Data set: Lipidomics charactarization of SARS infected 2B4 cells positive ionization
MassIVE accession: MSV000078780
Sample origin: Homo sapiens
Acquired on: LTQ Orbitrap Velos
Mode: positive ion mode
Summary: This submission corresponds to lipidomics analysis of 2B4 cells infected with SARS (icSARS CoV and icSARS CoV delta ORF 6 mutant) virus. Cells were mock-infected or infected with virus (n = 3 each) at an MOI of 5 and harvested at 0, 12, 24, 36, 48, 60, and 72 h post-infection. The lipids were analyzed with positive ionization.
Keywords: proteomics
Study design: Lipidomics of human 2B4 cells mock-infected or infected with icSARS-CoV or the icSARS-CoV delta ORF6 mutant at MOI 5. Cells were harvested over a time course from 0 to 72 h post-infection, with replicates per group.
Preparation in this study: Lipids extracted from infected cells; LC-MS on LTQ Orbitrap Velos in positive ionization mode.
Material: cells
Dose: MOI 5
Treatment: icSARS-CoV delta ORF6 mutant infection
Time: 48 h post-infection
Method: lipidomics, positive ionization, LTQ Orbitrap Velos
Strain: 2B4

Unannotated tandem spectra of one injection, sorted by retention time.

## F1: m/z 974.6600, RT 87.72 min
843.6670 (100%), 888.7042 (25%), 889.5662 (24%), 655.8201 (22%), 529.9330 (21%), 957.9323 (18%), 371.2580 (18%), 916.5897 (16%), 247.0266 (15%), 465.2524 (14%), 673.8318 (12%), 675.8386 (12%), 590.3508 (11%), 627.8301 (11%)

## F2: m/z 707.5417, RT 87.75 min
184.0739 (100%), 185.1094 (31%), 583.5827 (18%), 689.7121 (16%), 455.4677 (9%), 690.5843 (9%), 581.5575 (8%), 525.6871 (6%), 592.6765 (6%), 561.9574 (5%), 580.4352 (5%), 620.4847 (5%), 679.5875 (4%), 483.5006 (4%)

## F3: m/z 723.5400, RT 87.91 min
599.5753 (100%), 706.6144 (21%), 364.3651 (14%), 625.5545 (11%), 365.2805 (11%), 664.5079 (10%), 597.3882 (8%), 249.2991 (7%), 577.6447 (6%), 705.8777 (5%), 600.5870 (4%)

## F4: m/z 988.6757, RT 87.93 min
689.7653 (100%), 605.6671 (65%), 972.0273 (59%), 663.7391 (27%), 687.7181 (24%), 852.7609 (24%), 577.8931 (23%), 868.7068 (22%), 901.5235 (21%), 603.6345 (19%), 631.6931 (19%), 704.6623 (19%), 857.8150 (18%), 629.6302 (17%)

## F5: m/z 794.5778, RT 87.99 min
523.5312 (100%), 653.6509 (93%), 184.1340 (70%), 549.5229 (44%), 735.6975 (44%), 495.5209 (28%), 777.7225 (28%), 521.6490 (26%), 537.5908 (25%), 577.6797 (18%), 457.2503 (17%), 437.3822 (15%), 777.0073 (13%), 551.5897 (12%)

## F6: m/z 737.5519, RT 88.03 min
263.2897 (100%), 601.6855 (34%), 677.5845 (33%), 719.6797 (32%), 475.3633 (30%), 417.1646 (22%), 191.1329 (22%), 695.7267 (20%), 639.6836 (19%), 702.5514 (19%), 415.3504 (18%), 596.6351 (18%), 681.5154 (17%), 519.4776 (17%)

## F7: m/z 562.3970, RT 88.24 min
544.6564 (100%), 545.4233 (57%), 475.4687 (44%), 518.6077 (41%), 504.0300 (34%), 527.3465 (29%), 488.5093 (25%), 264.2255 (24%), 340.9891 (23%), 534.5277 (23%), 498.4984 (20%), 461.4672 (19%), 279.2886 (16%), 195.0959 (16%)

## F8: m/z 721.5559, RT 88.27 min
606.4396 (100%), 184.0575 (94%), 595.4157 (88%), 597.5889 (37%), 661.6332 (35%), 704.5339 (24%), 469.1929 (23%), 185.0590 (19%), 592.3683 (17%), 580.7057 (17%), 302.1060 (15%), 623.5558 (12%), 703.1066 (11%), 516.2903 (11%)

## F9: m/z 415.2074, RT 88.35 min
119.0409 (100%), 295.1015 (25%), 397.3093 (17%), 277.1922 (6%), 127.0810 (6%), 91.0402 (4%)

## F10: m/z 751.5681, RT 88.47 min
733.4824 (100%), 627.6301 (77%), 364.2054 (71%), 365.1453 (64%), 390.2731 (62%), 391.3789 (49%), 388.3576 (44%), 387.3175 (38%), 610.6765 (23%), 708.5659 (23%), 392.2372 (19%), 362.3809 (17%), 240.7781 (16%), 735.0092 (15%)

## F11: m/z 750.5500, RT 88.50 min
364.3190 (100%), 390.2546 (67%), 387.3214 (55%), 732.5267 (28%), 361.3711 (18%), 392.3127 (16%), 365.3430 (12%), 609.6520 (11%), 707.7415 (6%), 715.4770 (5%), 626.6279 (5%), 575.4151 (5%)

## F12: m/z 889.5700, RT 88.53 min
629.7015 (100%), 283.0404 (67%), 758.6373 (63%), 628.6057 (40%), 607.6141 (36%), 871.6842 (28%), 590.6323 (27%), 772.8096 (27%), 505.3514 (26%), 647.5259 (24%), 285.0946 (23%), 788.5242 (21%), 606.7471 (21%), 804.7303 (17%)

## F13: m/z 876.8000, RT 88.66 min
577.5374 (100%), 603.5280 (39%), 859.7642 (16%), 605.6648 (7%), 575.5569 (5%)

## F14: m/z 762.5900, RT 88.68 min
183.9944 (100%), 577.5611 (41%), 185.0108 (24%), 186.0522 (15%), 744.3064 (6%), 621.6491 (5%)

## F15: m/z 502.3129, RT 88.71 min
485.4199 (100%), 361.3082 (24%), 264.2438 (20%), 493.7789 (12%), 484.2549 (11%), 467.3629 (10%), 371.3079 (9%), 337.3464 (5%), 428.0951 (5%)

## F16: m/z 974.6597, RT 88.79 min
655.7616 (100%), 843.4864 (47%), 889.7562 (35%), 703.7586 (30%), 631.4497 (28%), 944.5956 (25%), 710.7310 (24%), 838.7208 (23%), 303.0399 (22%), 632.6739 (22%), 887.8883 (16%), 577.4146 (13%), 701.6952 (13%), 675.9780 (12%)

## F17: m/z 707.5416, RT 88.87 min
184.0553 (100%), 583.7101 (32%), 185.1167 (28%), 592.4778 (25%), 689.4875 (13%), 581.4598 (11%), 520.1746 (10%), 559.5264 (10%), 577.6148 (9%), 561.5678 (9%), 479.4496 (8%), 420.2042 (7%), 690.2980 (7%), 647.3574 (7%)

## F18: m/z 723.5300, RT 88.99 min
599.5093 (100%), 706.5114 (23%), 705.6206 (22%), 625.5817 (13%), 365.2487 (10%), 664.4166 (7%), 707.3083 (5%), 364.2977 (5%), 608.3465 (5%), 715.1111 (5%), 601.0599 (5%), 679.6650 (5%), 359.4315 (5%), 662.5229 (4%)

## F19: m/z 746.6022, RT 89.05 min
184.0368 (100%), 605.5774 (79%), 703.5190 (13%), 729.4806 (9%)

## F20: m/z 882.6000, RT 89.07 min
622.5704 (100%), 599.5507 (91%), 600.6667 (80%), 795.4312 (47%), 286.9802 (44%), 626.6363 (35%), 822.8351 (29%), 625.6612 (27%), 283.0104 (26%), 797.6983 (22%), 581.6169 (22%), 580.5686 (20%), 623.5246 (18%), 608.7542 (16%)

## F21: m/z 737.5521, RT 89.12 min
263.2169 (100%), 719.7727 (16%), 613.4857 (16%), 596.4973 (12%), 663.6860 (10%), 475.2400 (10%), 720.5718 (9%), 183.9630 (9%), 640.4836 (8%), 677.5806 (8%), 403.4237 (6%), 213.1627 (6%), 591.7077 (6%), 193.1609 (6%)

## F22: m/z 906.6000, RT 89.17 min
605.6829 (100%), 821.6448 (77%), 646.4691 (53%), 607.5695 (40%), 579.6174 (35%), 888.9879 (34%), 287.1075 (29%), 635.6993 (28%), 747.6990 (26%), 606.5518 (21%), 754.7775 (20%), 551.5314 (20%), 645.7390 (19%), 625.9889 (14%)

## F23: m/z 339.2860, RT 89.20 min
265.2749 (100%), 321.3462 (79%), 247.2293 (76%), 135.0734 (46%), 163.1812 (31%), 123.0141 (21%), 97.1259 (20%), 191.2208 (20%), 149.1711 (18%), 81.1144 (17%), 109.1212 (16%), 181.1175 (14%), 165.1366 (14%), 195.1992 (12%)

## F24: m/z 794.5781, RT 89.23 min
523.4850 (100%), 184.0038 (93%), 653.6135 (77%), 735.6238 (59%), 549.5906 (46%), 521.5455 (43%), 459.3577 (39%), 457.3059 (25%), 495.5629 (22%), 777.5469 (18%), 577.6981 (15%), 654.3477 (13%), 509.5009 (9%), 464.2581 (9%)

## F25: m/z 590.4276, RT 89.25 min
573.5090 (100%), 265.2505 (21%), 572.8155 (16%), 458.4642 (13%), 353.3662 (12%), 506.1193 (9%), 501.1092 (8%), 255.1644 (8%), 529.7367 (7%), 560.6860 (7%), 307.3484 (6%), 181.1352 (6%), 519.2009 (5%), 393.3391 (5%)

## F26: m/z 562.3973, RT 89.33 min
545.5008 (100%), 279.2789 (26%), 526.5743 (25%), 457.1911 (19%), 426.3157 (19%), 370.1911 (17%), 544.4641 (17%), 432.3661 (17%), 554.1780 (14%), 321.2836 (13%), 265.2832 (13%), 274.1560 (12%), 281.2550 (9%), 330.2664 (8%)

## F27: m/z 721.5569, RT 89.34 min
184.0717 (100%), 185.0737 (15%), 643.5313 (7%), 286.0279 (7%), 508.0834 (7%), 616.2485 (7%), 550.5674 (7%), 142.8957 (7%), 518.2869 (7%), 455.0327 (7%), 354.8609 (7%), 344.8447 (6%), 376.9504 (6%), 522.8088 (6%)

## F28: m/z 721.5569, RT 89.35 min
595.3450 (100%), 606.5260 (88%), 184.0527 (62%), 185.0237 (25%), 704.3952 (24%), 661.5964 (21%), 469.5323 (12%), 703.4687 (11%), 454.4243 (8%), 605.4568 (7%), 597.5634 (7%), 685.8373 (6%), 168.0869 (6%), 662.4293 (6%)

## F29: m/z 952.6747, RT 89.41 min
935.8750 (100%), 867.6037 (91%), 651.6294 (75%), 605.5457 (53%), 749.4359 (42%), 944.0265 (39%), 692.6203 (32%), 653.5155 (30%), 544.5262 (26%), 607.7156 (25%), 622.5914 (24%), 857.3662 (23%), 608.5000 (17%), 910.7759 (17%)

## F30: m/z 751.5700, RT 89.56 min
364.2354 (100%), 733.6373 (79%), 365.2782 (77%), 391.3691 (73%), 390.2823 (67%), 388.3381 (57%), 387.3328 (32%), 627.7205 (31%), 277.3431 (28%), 709.6934 (26%), 393.4268 (22%), 361.3872 (21%), 610.6756 (19%), 579.6978 (17%)
